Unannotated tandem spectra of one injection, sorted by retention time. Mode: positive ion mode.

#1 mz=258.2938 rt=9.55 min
mz,intensity
103.127,47
109.099,55
182.212,50
184.973,46
187.061,53
189.080,37
197.987,45
202.863,40
211.195,52
213.175,39
233.907,47
239.252,33
256.260,100

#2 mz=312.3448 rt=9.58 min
mz,intensity
161.100,55
163.143,55
164.850,45
179.007,62
200.138,47
226.944,55
232.889,100
246.857,47
257.122,49
267.123,49
267.878,45
267.970,46
270.111,45
270.283,78
271.297,76
280.737,55
310.200,92
310.317,84

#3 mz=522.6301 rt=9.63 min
mz,intensity
158.963,84
185.890,100
200.956,53
208.908,50
226.949,50
270.312,64
318.877,50
386.826,48
388.850,64
457.178,50
457.868,47
461.533,49
463.061,48
483.217,48
519.824,51
520.320,83
520.426,58
520.579,69

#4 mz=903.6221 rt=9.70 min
mz,intensity
158.962,34
226.950,100
288.920,28
430.905,37
460.220,30
493.262,31
494.564,30
515.241,34
519.233,69
520.237,69
521.248,51
606.275,50
607.267,33
634.871,57
702.863,30
770.845,39
886.561,29
901.571,29

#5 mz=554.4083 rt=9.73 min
mz,intensity
117.091,55
133.083,49
210.120,57
243.175,53
377.210,54
402.299,51
416.889,50
439.912,49
465.244,55
485.854,52
512.934,49
531.949,53
550.903,53
551.349,97
551.832,100
551.891,50
552.352,100
552.390,88

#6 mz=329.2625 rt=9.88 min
mz,intensity
107.082,45
131.070,42
132.106,48
200.978,37
216.873,37
263.131,37
267.267,39
268.267,100
278.822,35
283.300,40
285.277,89
286.281,79
304.291,39
305.156,39
326.372,31
327.195,48
327.230,37

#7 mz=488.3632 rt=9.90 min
mz,intensity
141.158,10
144.083,12
155.099,12
177.114,13
216.920,12
265.963,11
310.913,11
357.132,11
449.374,100
450.377,16
452.323,11
458.784,14
467.387,21
468.392,10
485.293,25
485.345,18
485.787,18
486.289,16

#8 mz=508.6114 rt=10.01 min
mz,intensity
53.063,48
185.878,48
194.125,48
226.951,47
243.122,100
270.314,63
280.267,59
284.289,48
284.329,46
306.894,43
351.266,46
371.161,68
371.821,57
372.985,54
414.778,57
442.899,45
453.771,48
506.552,74

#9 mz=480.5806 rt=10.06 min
mz,intensity
119.082,67
226.952,75
243.286,65
270.304,87
282.045,65
346.756,73
409.270,65
422.825,67
439.137,75
441.300,82
444.311,78
477.373,100
478.527,56

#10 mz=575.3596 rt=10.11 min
mz,intensity
114.055,29
135.049,26
166.085,43
187.058,20
226.950,90
248.094,21
280.134,23
306.888,48
362.928,36
404.307,36
442.864,39
482.767,31
507.324,26
539.343,23
540.353,34
553.354,21
573.410,100
573.493,21

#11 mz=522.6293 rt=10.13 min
mz,intensity
55.065,49
184.884,38
218.915,45
270.309,42
280.037,42
320.864,89
361.192,50
362.203,42
388.841,89
413.264,100
414.268,56
434.250,42
457.318,38
496.520,43
515.142,44
519.326,39
519.835,50
520.585,73

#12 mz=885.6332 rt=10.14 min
mz,intensity
261.101,2
301.144,5
302.146,2
410.471,2
413.266,25
414.268,13
415.270,4
493.543,2
494.564,33
494.699,2
495.299,100
495.567,11
496.302,35
496.571,2
497.306,7
498.298,3
498.902,2
710.435,2

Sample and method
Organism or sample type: Cyanobacteria
MS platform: maXis
Preparation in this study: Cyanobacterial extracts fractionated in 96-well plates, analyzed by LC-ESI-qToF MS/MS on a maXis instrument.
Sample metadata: method: LC-ESI-qToF MS/MS, maXis
Study: Cyanobacteria
